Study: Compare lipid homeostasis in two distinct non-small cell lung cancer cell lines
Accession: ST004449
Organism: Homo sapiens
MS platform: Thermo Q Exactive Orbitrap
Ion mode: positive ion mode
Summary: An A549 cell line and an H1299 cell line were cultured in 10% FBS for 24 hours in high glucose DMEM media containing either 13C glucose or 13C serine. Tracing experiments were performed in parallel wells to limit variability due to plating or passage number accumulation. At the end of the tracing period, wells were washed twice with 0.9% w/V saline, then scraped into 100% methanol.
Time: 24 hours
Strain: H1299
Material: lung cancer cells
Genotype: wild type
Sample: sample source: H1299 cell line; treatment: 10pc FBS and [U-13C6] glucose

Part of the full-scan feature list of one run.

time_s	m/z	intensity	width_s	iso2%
87	308.091	3.4e7	7	21
88	330.073	1.1e7	10	21
92	352.055	4.1e6	12	20
92	258.110	6.5e7	9	1
92	261.120	2.1e7	9	1
93	374.037	4.4e6	27	21
97	254.824	2.6e6	11	-
97	256.821	3.5e6	12	-
105	466.919	4.2e6	24	-
105	384.915	2.5e6	24	-
106	468.916	2.5e6	24	-
106	408.960	6.9e6	28	-
106	490.963	6.7e6	29	-
109	260.928	8.5e6	24	42
110	283.102	1.6e7	19	-
110	280.092	5.1e7	19	1
110	296.066	3.4e7	21	7
112	299.076	1.0e7	21	-
113	362.095	3.6e6	15	-
114	572.966	4.2e6	28	-
114	597.011	6.4e6	31	-
114	355.046	2.8e6	23	-
116	515.008	1.4e7	33	-
117	268.998	5.4e7	42	-
117	433.004	1.8e7	37	-
117	284.972	1.3e7	31	7
117	351.001	7.9e6	42	2
119	448.978	4.9e6	27	-
119	530.982	3.3e6	25	-
120	366.975	3.3e6	29	-
121	270.002	3.6e6	43	-
137	297.083	3.5e6	131	-
299	516.209	4.6e6	8	8
340	365.278	2.8e6	6	3
341	343.296	1.2e7	7	2
353	304.300	2.2e7	7	2
354	301.285	3.5e6	6	1
366	335.165	4.2e6	7	4
366	330.210	3.0e6	6	4
372	546.309	3.5e6	6	4
374	489.298	5.4e6	6	4
377	399.251	2.5e7	5	2
377	267.172	1.2e7	6	1
377	279.159	5.1e6	12	-
379	361.222	6.8e6	6	2
379	371.316	4.3e6	248	-
380	458.293	2.6e6	5	-
382	301.141	2.8e6	11	-
385	371.324	1.5e7	5	2
385	344.225	3.7e6	7	4
386	349.181	4.1e6	8	4
392	345.185	4.0e6	5	3
396	332.331	2.8e7	9	3
409	358.241	2.6e6	8	4
411	403.233	3.7e6	5	3
417	487.356	1.7e7	6	4
417	509.338	3.0e6	5	3
419	574.340	6.6e6	5	5
419	666.434	5.8e6	6	7
421	517.330	9.2e6	6	4
422	307.334	8.3e6	7	2
422	289.323	6.5e6	7	2
422	445.309	6.6e6	6	3
428	486.324	4.6e6	5	4
428	504.334	3.3e6	5	4
428	526.316	3.2e6	5	4
432	502.293	3.8e6	6	5
433	496.340	3.5e6	5	6
434	309.349	1.1e7	7	2
447	496.340	1.9e7	5	6
447	518.322	3.8e6	5	5
447	499.350	3.4e6	5	13
449	522.356	6.8e6	6	10
449	525.366	3.1e6	6	15
454	360.362	2.5e6	9	3
455	315.175	3.7e7	5	3
455	337.156	6.0e6	5	3
462	522.356	1.1e7	6	10
462	525.366	5.2e6	6	18
464	515.387	3.2e6	6	4
469	480.309	2.5e6	6	9
472	379.238	4.6e6	6	3
472	250.086	3.0e6	6	1
472	425.287	2.5e6	5	3
473	420.331	3.4e7	5	3
473	403.305	6.2e6	5	3
476	602.371	3.0e6	5	6
476	417.337	6.5e6	6	4
476	457.329	3.6e6	6	4
479	515.387	3.0e7	6	5
479	537.369	5.8e6	6	4
479	545.361	3.4e6	6	5
484	473.340	1.4e7	6	4
485	495.322	3.3e6	6	3
487	301.211	2.7e6	6	-
505	654.332	6.8e6	5	6
506	637.306	7.0e6	5	7
507	256.264	4.7e6	6	1
512	546.353	3.0e6	6	6
513	524.371	1.6e7	6	7
515	417.337	3.3e6	6	4
518	482.324	2.9e6	6	8
538	371.316	4.6e6	151	-
546	543.419	1.2e7	6	6
546	565.401	2.5e6	6	5
552	501.372	4.8e6	6	5
604	702.215	2.6e6	5	52
624	803.544	9.9e6	5	16
655	776.232	2.7e6	6	59
659	675.676	1.6e7	5	12
669	540.504	3.6e6	6	7
680	540.504	5.2e6	5	7
698	850.251	2.8e6	6	62
700	578.513	3.6e6	7	-
706	599.503	3.5e6	5	12
706	602.513	2.7e6	5	15
712	568.534	1.0e7	5	7
712	675.543	3.4e7	6	13
712	683.569	6.3e6	6	98
712	681.563	4.6e6	6	-
712	687.582	4.2e6	6	47
714	628.528	1.5e7	5	25
714	625.518	7.4e6	6	23
714	885.548	2.8e6	5	27
714	888.558	6.5e6	5	31
714	905.585	5.0e6	5	29
715	910.540	3.4e6	6	28
718	753.543	5.5e6	9	10
719	678.506	5.4e6	6	17
719	688.540	4.2e6	6	-
719	691.550	3.7e6	6	-
719	686.533	3.4e6	6	-
719	687.536	3.3e6	6	-
719	697.570	3.2e6	6	89
719	695.563	3.1e6	6	-
719	692.553	2.8e6	6	-
719	694.560	2.7e6	5	-
719	689.543	4.1e6	6	-
719	690.546	3.5e6	6	-
719	693.556	3.5e6	6	-
719	696.566	2.7e6	6	-
720	855.653	8.2e6	5	14
720	877.635	3.8e6	5	12
721	780.538	5.2e6	6	12
721	568.534	1.3e7	5	7
726	710.615	5.9e7	6	10
726	701.559	3.5e7	6	12
726	711.594	4.0e6	7	76
726	709.586	3.8e6	6	-
726	732.597	3.7e6	5	11
726	707.579	2.5e6	6	-
727	1033.734	4.4e6	5	17
729	1042.738	2.9e6	6	25
729	1024.677	7.2e6	6	22
731	721.578	4.8e6	6	95
731	729.605	2.7e6	6	51
731	715.559	9.9e6	7	-
731	717.565	9.5e6	8	72
731	714.555	8.1e6	8	-
731	588.555	7.6e6	7	-
731	713.552	7.5e6	8	-
731	716.562	7.4e6	7	-
731	707.532	6.9e6	8	37
731	712.549	6.7e6	8	-
731	594.575	5.6e6	7	-
731	725.592	4.7e6	6	81
731	586.549	4.3e6	6	-
731	596.582	2.7e6	7	-
732	580.529	1.3e7	7	-
732	704.522	9.2e6	9	21
732	590.562	9.1e6	7	-
732	577.519	8.9e6	12	20
732	592.569	8.6e6	7	-
732	589.559	5.4e6	7	-
732	711.545	4.8e6	8	-
732	710.542	4.7e6	8	-
732	582.535	4.4e6	8	-
732	587.552	4.0e6	6	-
732	724.588	3.8e6	6	-
734	924.270	2.5e6	5	66
737	689.559	3.0e7	5	11
737	762.528	1.8e7	9	19
737	765.537	5.7e6	8	30
737	775.571	2.9e6	8	67
737	697.585	2.8e6	5	109
737	773.564	2.7e6	8	-
737	772.561	2.7e6	8	-
737	774.568	2.5e6	8	-
739	667.562	3.7e6	6	9
739	618.584	3.5e6	6	75
740	606.544	1.7e7	6	-
740	608.551	7.2e6	6	21
740	603.534	6.3e6	7	-
740	675.589	5.0e6	5	8
740	616.578	3.5e6	6	-
740	614.571	2.6e6	6	-
740	693.600	1.1e7	5	10
740	866.574	4.0e6	6	45
742	743.581	9.6e6	9	84
742	741.575	9.1e6	9	-
